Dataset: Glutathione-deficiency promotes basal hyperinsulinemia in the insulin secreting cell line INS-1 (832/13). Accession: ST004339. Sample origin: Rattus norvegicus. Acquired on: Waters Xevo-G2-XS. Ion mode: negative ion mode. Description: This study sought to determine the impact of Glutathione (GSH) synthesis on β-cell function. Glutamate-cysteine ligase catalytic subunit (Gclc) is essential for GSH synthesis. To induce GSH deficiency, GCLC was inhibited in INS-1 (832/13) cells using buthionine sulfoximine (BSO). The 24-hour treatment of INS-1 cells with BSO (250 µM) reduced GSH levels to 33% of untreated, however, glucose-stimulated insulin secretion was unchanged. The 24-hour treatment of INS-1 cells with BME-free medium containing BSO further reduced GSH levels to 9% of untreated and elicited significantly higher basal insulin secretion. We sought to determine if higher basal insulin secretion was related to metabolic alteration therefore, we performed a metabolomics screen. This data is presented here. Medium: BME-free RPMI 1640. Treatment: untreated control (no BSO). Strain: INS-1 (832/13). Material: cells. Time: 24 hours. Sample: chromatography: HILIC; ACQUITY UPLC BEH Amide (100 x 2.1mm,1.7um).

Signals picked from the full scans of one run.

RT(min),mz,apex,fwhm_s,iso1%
0.08,232.925,6.8e4,2,-
0.08,256.237,3.6e4,2,-
0.08,256.962,3.2e4,4,-
0.08,269.249,5.9e3,3,-
0.12,232.922,6.9e4,3,-
0.13,256.237,3.2e4,4,9
0.14,256.958,3.1e4,21,-
0.14,234.920,7.3e3,2,-
0.16,278.941,6.9e3,5,-
0.16,269.249,5.8e3,6,-
0.17,232.925,6.6e4,3,-
0.20,248.970,1.6e4,3,-
0.20,234.920,8.0e3,7,-
0.20,256.233,3.2e4,7,-
0.21,305.080,8.9e3,3,22
0.22,278.937,6.5e3,6,-
0.24,232.922,6.8e4,17,-
0.30,278.941,6.4e3,4,-
0.32,232.925,6.3e4,3,-
0.33,234.923,7.7e3,8,-
0.33,266.080,5.7e3,8,-
0.35,387.153,2.6e4,2,20
0.35,498.928,6.6e3,2,-
0.35,234.920,7.9e3,5,-
0.35,141.016,7.8e3,6,-
0.36,90.008,9.5e3,2,-
0.36,116.024,9.5e3,2,-
0.36,98.948,2.0e4,2,-
0.36,100.944,5.4e3,2,-
0.37,231.032,1.8e4,1,-
0.37,489.268,1.2e4,3,-
0.37,757.392,8.7e3,2,42
0.37,441.201,7.8e3,2,27
0.37,278.941,5.9e3,2,-
0.37,267.063,5.5e3,5,-
0.37,221.031,5.3e3,3,-
0.37,155.142,7.1e3,2,-
0.38,478.197,1.6e4,3,30
0.38,203.001,1.6e4,2,-
0.38,93.008,1.2e4,2,-
0.38,168.988,8.7e3,2,-
0.38,347.314,4.2e4,1,-
0.38,324.972,2.8e4,2,7
0.38,369.325,2.0e4,1,-
0.38,412.964,9.2e3,1,-
0.39,349.240,3.8e4,2,-
0.39,377.068,2.5e4,2,-
0.39,433.212,2.1e4,2,24
0.39,377.270,1.1e4,1,-
0.39,375.256,9.4e3,1,24
0.39,477.287,8.7e3,1,-
0.39,201.021,7.5e3,1,11
0.39,363.251,7.3e3,2,-
0.39,227.001,5.1e4,2,-
0.39,421.432,4.9e4,1,-
0.39,187.256,4.6e4,1,-
0.39,351.221,4.5e4,2,16
0.39,226.018,3.9e4,2,-
0.39,222.076,2.1e4,2,-
0.39,335.225,1.3e4,1,-
0.39,147.044,8.1e3,2,-
0.39,238.072,6.5e3,2,-
0.39,259.116,6.0e3,2,-
0.39,462.204,5.4e3,2,-
0.40,107.048,4.6e4,2,6
0.40,265.443,4.6e4,2,-
0.40,661.438,3.3e4,2,41
0.40,323.190,3.0e4,1,19
0.40,404.218,2.9e4,2,23
0.40,534.265,1.3e4,2,33
0.40,79.955,6.5e3,2,-
0.41,465.701,6.2e4,2,-
0.41,466.705,4.6e4,1,-
0.41,466.807,3.4e4,1,-
0.41,96.959,3.0e4,2,-
0.41,451.310,1.3e4,1,25
0.41,533.290,1.1e4,2,-
0.41,550.279,8.7e3,2,34
0.41,449.294,6.0e3,1,31
0.41,753.439,6.0e3,1,-
0.41,350.124,6.0e3,2,-
0.41,423.276,3.7e4,1,-
0.41,382.239,3.6e4,1,-
0.41,541.268,3.0e4,2,25
0.41,969.552,2.6e4,1,58
0.41,368.232,1.3e4,3,-
0.41,761.417,8.2e3,1,-
0.41,961.576,8.1e3,1,64
0.41,683.278,6.5e3,1,-
0.42,354.206,5.2e4,1,-
0.42,558.258,2.4e4,2,26
0.42,555.283,2.0e4,2,34
0.42,478.725,2.0e4,2,-
0.42,355.199,1.6e4,2,-
0.42,477.524,1.6e4,1,-
0.42,513.274,1.0e4,2,27
0.42,453.286,9.7e3,1,-
0.42,328.990,9.6e3,2,16
0.42,353.392,8.1e3,1,-
0.42,443.232,6.4e3,2,-
0.42,209.084,3.5e4,2,-
0.42,439.271,2.8e4,2,12
0.42,411.238,2.2e4,2,19
0.42,223.036,8.8e3,2,-
0.43,459.230,4.5e4,1,25
0.43,270.023,1.6e4,3,-
0.43,314.971,1.2e4,2,-
0.43,182.008,6.9e3,2,-
0.43,212.492,6.7e3,2,-
0.43,156.010,5.2e3,4,-
0.43,367.226,8.0e4,4,-
0.43,483.299,2.4e4,2,21
0.43,195.069,1.6e4,1,-
0.43,263.129,1.3e4,3,-
0.43,424.175,8.4e3,1,-
0.43,366.142,7.7e3,4,-
0.43,497.312,7.2e3,1,27
0.44,126.904,5.3e4,2,-
0.44,701.387,3.0e4,1,-
0.44,341.534,2.6e4,1,-
0.44,455.266,1.4e4,2,25
0.44,407.187,7.1e4,2,19
0.44,346.037,2.2e4,2,-
0.44,213.962,1.4e4,2,-
0.44,410.159,1.0e4,2,-
0.44,1035.544,7.7e3,2,-
0.44,597.391,6.2e3,1,-
0.44,574.192,5.7e3,2,-
0.44,495.333,5.4e3,2,-
0.45,328.697,7.2e4,2,-
0.45,489.276,5.5e4,2,29
0.45,329.704,5.4e4,1,-
0.45,330.715,3.9e4,2,-
0.45,249.148,3.8e4,2,-
0.45,328.821,3.2e4,1,-
0.45,330.833,2.6e4,2,-
0.45,1007.516,1.6e4,2,52
0.45,527.325,1.3e4,2,26
0.45,431.229,7.9e3,2,-
0.45,1022.539,7.2e3,1,-
0.45,541.337,6.4e3,2,-
0.45,393.171,7.2e4,3,16
0.45,119.048,7.0e4,2,8
0.45,481.298,6.5e4,3,27
0.45,475.263,6.2e4,1,27
0.45,513.309,4.8e4,2,25
0.45,329.822,3.1e4,2,-
0.45,403.193,2.1e4,2,-
0.45,170.004,1.7e4,2,10
0.45,183.257,1.6e4,2,-
0.45,277.145,1.5e4,2,-
0.45,993.496,1.4e4,2,58
0.45,195.011,1.4e4,1,-
0.45,211.042,1.3e4,1,-
0.45,225.058,1.3e4,2,-
0.45,167.037,1.0e4,3,-
0.45,499.293,8.6e3,2,34
0.45,117.033,8.0e3,2,-
0.45,523.182,6.8e3,2,-
0.46,230.012,5.1e4,2,-
0.46,315.642,4.5e4,1,-
0.46,287.143,2.5e4,2,28
0.46,282.099,1.5e4,2,-
0.46,979.488,1.2e4,2,-
0.46,133.065,6.6e3,2,-
0.46,379.154,5.1e4,2,16
0.46,299.468,3.6e4,1,-
0.46,300.510,2.2e4,2,-
0.46,479.280,1.7e4,4,-
0.46,300.630,1.6e4,1,-
0.46,279.160,7.9e3,3,-
0.46,965.469,7.4e3,2,-
0.47,365.139,4.1e4,4,-
0.47,617.292,3.2e4,2,36
0.47,211.133,1.7e4,2,-
0.47,867.527,1.1e4,2,57
0.47,351.160,8.1e3,3,-
0.47,293.141,5.3e4,1,-
0.47,353.181,3.3e4,2,-
0.47,557.334,3.0e4,2,28
0.47,255.068,2.8e4,2,-
0.47,1173.765,2.7e4,2,76
0.47,969.608,2.5e4,2,65
0.47,280.132,1.6e4,2,27
0.47,114.934,1.2e4,6,-
0.47,1189.761,9.2e3,2,77
0.47,549.275,8.4e3,2,-
0.47,1197.758,8.0e3,2,76
0.47,869.541,7.6e3,2,52
0.47,543.313,5.4e3,2,-
0.47,209.987,5.2e3,2,-
0.48,913.583,6.7e4,2,55
0.48,529.302,4.9e4,2,25
0.48,564.344,2.6e4,2,34
0.48,937.581,2.6e4,2,60
0.48,987.620,1.1e4,2,57
0.48,1135.711,1.1e4,1,55
0.48,843.526,9.8e3,2,41
0.48,363.220,9.2e3,2,-
0.48,653.302,9.0e3,1,-
0.48,839.497,8.8e3,2,55
0.48,841.510,8.7e3,2,40
0.48,1133.696,8.5e3,2,-
0.48,961.608,7.6e3,2,-
0.48,543.056,7.1e3,3,-
0.48,409.308,6.9e3,1,-
0.48,641.090,6.4e3,1,-
0.48,269.122,3.3e4,2,-
0.48,491.338,3.0e4,1,33
0.48,112.984,2.6e4,2,-
0.48,459.326,1.6e4,2,32
0.48,433.262,1.5e4,1,-
0.48,711.446,1.2e4,2,42
0.48,788.973,9.9e3,1,-
0.48,461.050,8.3e3,2,-
0.48,819.530,7.6e3,1,52
0.48,242.012,6.3e3,2,-
0.48,929.578,5.9e3,2,62
0.49,232.925,4.1e4,3,-
0.49,241.054,3.4e4,2,-
0.49,236.095,3.2e4,2,-
0.49,274.126,2.7e4,2,21
0.49,601.362,2.3e4,2,28
0.49,335.187,2.2e4,2,-
0.49,449.293,1.8e4,2,24
0.49,793.514,1.6e4,2,-
0.49,548.066,1.0e4,1,-
0.49,569.242,8.8e3,2,31
0.49,791.498,6.3e3,2,-
0.49,614.307,5.2e3,3,-
0.49,94.979,4.9e4,4,-
0.49,305.031,4.2e4,2,-
0.49,321.167,4.1e4,3,-
0.49,264.067,3.9e4,1,-
0.49,387.032,3.1e4,2,28
0.49,172.956,2.8e4,4,-
0.49,256.233,2.6e4,3,-
0.49,765.479,1.0e4,2,39
0.49,435.346,9.6e3,2,-
0.49,833.511,8.3e3,2,-
0.49,306.031,7.8e3,1,-
0.49,322.175,6.8e3,2,-
0.49,410.139,6.1e3,1,-
0.50,475.260,4.5e4,2,29
0.50,489.275,4.0e4,2,-
0.50,165.040,3.2e4,2,-
0.50,573.330,2.7e4,1,29
0.50,207.138,2.6e4,2,-
0.50,281.123,2.4e4,2,-
0.50,875.531,2.4e4,1,53
0.50,76.969,1.9e4,4,-
0.50,256.958,1.8e4,3,-
0.50,807.496,1.7e4,2,44
0.50,119.015,1.4e4,2,-
0.50,214.913,1.1e4,3,-
0.50,593.300,1.0e4,2,-
0.50,737.450,9.2e3,2,40
0.50,805.479,7.5e3,2,-
0.50,447.062,7.4e3,1,-
0.50,463.030,6.1e3,1,-
0.50,307.155,7.6e4,1,-
0.50,375.050,7.5e4,1,-
0.50,677.403,4.8e4,1,37
0.50,208.097,4.1e4,2,14
0.50,205.159,3.5e4,2,-
0.50,873.517,2.4e4,2,58
0.50,445.367,2.2e4,2,-
0.50,447.381,2.1e4,2,-
0.50,446.373,2.1e4,2,-
0.50,812.557,1.8e4,2,52
0.50,461.360,1.5e4,2,29
0.50,810.542,1.4e4,2,52
0.50,402.132,1.0e4,4,-
0.50,709.430,9.9e3,3,54
0.50,739.464,9.1e3,2,-
0.50,693.389,8.4e3,2,-
0.50,171.979,8.2e3,2,-
0.50,305.212,7.7e3,2,-
0.50,224.138,6.9e3,2,-
0.50,357.013,6.2e3,2,-
0.50,419.352,6.2e3,3,-
0.50,660.316,5.4e3,3,45
0.51,365.022,7.6e4,2,-
0.51,329.379,7.3e4,1,-
0.51,388.355,5.5e4,1,-
0.51,211.132,5.2e4,1,-
0.51,152.983,3.6e4,1,-
0.51,727.441,3.4e4,2,40
0.51,368.170,2.9e4,2,-
0.51,231.010,2.8e4,1,-
0.51,367.020,2.8e4,2,17
0.51,373.046,2.0e4,2,-
0.51,786.542,1.9e4,2,43
0.51,254.905,1.2e4,3,-
0.51,306.170,6.2e3,2,-
0.52,374.598,5.4e4,2,-
0.52,854.567,1.9e4,2,50
0.52,852.554,1.8e4,2,47
0.52,372.158,1.8e4,3,-
0.52,637.324,1.2e4,2,-
0.52,291.198,1.1e4,2,-
0.52,361.178,1.0e4,2,-
0.52,596.332,9.4e3,1,-
0.52,628.323,8.9e3,4,-
0.52,299.029,8.7e3,2,-
0.52,612.325,8.3e3,2,-
0.52,644.323,7.0e3,3,-
0.52,580.338,5.7e3,1,-
0.52,314.870,5.4e3,3,-
0.52,248.044,7.8e4,2,-
0.52,194.080,6.5e4,2,-
0.52,149.009,5.6e4,2,-
0.52,84.949,5.5e4,3,-
0.52,396.226,4.3e4,2,-
0.52,227.038,4.2e4,3,-
0.52,830.568,3.1e4,2,45
0.52,303.200,2.9e4,3,17
0.52,828.552,2.9e4,2,44
0.52,826.537,2.5e4,2,-
0.52,240.060,2.0e4,2,-
0.52,434.264,2.0e4,2,-
0.52,617.359,1.8e4,2,-
0.52,395.243,1.3e4,2,-
0.52,802.537,1.1e4,2,-
0.52,181.989,8.8e3,2,-
0.52,225.147,7.9e3,3,-
0.52,613.335,7.0e3,3,-
0.52,150.008,6.5e3,3,-
0.52,405.150,6.4e3,2,-
0.52,139.004,5.1e3,2,-
0.54,355.193,5.5e4,3,18
0.54,481.298,2.5e4,2,-
0.54,359.163,2.4e4,3,-
0.54,463.271,2.3e4,3,-
0.54,459.317,1.1e4,3,36
0.54,381.113,9.0e3,3,29
0.54,451.450,8.5e3,2,-
0.54,363.159,7.8e3,2,-
0.54,357.149,6.9e3,4,-
0.54,256.525,6.6e4,1,-
0.54,351.251,5.0e4,2,-
0.54,365.265,4.5e4,2,-
0.54,561.485,3.2e4,1,-
0.54,367.358,3.1e4,3,24
0.54,206.028,2.8e4,1,-
0.54,237.090,2.4e4,4,-
0.54,409.405,2.3e4,2,-
0.54,257.398,1.9e4,1,-
0.54,258.243,1.7e4,1,-
0.54,490.255,1.5e4,2,-
0.54,465.434,1.4e4,1,-
0.54,295.265,1.4e4,3,23
0.54,485.372,1.2e4,1,-
0.54,134.045,1.0e4,4,-
0.54,507.477,9.6e3,2,-
0.54,178.996,8.6e3,1,-
0.54,413.199,7.6e3,2,-
0.54,108.021,7.0e3,1,-
0.54,151.983,6.9e3,2,-
0.54,463.377,6.8e3,3,-
0.54,353.203,6.3e3,3,-
0.54,473.169,5.9e3,2,-
0.54,276.171,5.5e3,3,-
0.55,323.220,3.2e4,2,19
0.55,597.394,2.9e4,2,36
0.55,431.284,2.2e4,3,32
0.55,423.417,2.0e4,1,-
0.55,701.505,1.8e4,1,-
0.55,167.106,1.7e4,3,-
0.55,188.986,1.6e4,2,-
0.55,96.959,1.5e4,4,-
0.55,124.989,1.3e4,2,-
0.55,495.243,1.2e4,4,-
0.55,449.255,1.2e4,3,31
0.55,345.279,8.3e3,2,-
0.55,169.085,7.2e3,1,-
0.55,181.026,7.0e3,4,-
0.55,837.540,6.8e3,2,53
0.55,667.532,6.3e3,2,50
0.55,266.080,5.2e3,4,-
0.55,392.182,5.2e3,2,-
0.55,435.240,3.4e4,3,-
0.55,433.216,3.3e4,3,-
0.55,325.313,3.1e4,2,22
0.55,211.097,3.1e4,3,-
0.55,319.226,2.2e4,1,-
0.55,366.169,1.7e4,1,-
0.55,811.525,1.6e4,2,44
0.55,300.088,1.4e4,2,-
0.55,511.353,1.1e4,2,33
0.55,501.315,1.0e4,2,-
0.55,106.040,9.4e3,2,-
0.55,705.410,8.6e3,1,-
0.55,181.023,6.6e3,7,-
0.55,373.203,6.0e3,1,-
0.55,125.096,6.0e3,1,-
0.55,307.266,5.9e3,2,-
0.56,165.040,3.6e4,1,-
0.56,381.372,2.9e4,2,-
0.56,154.062,2.5e4,3,-
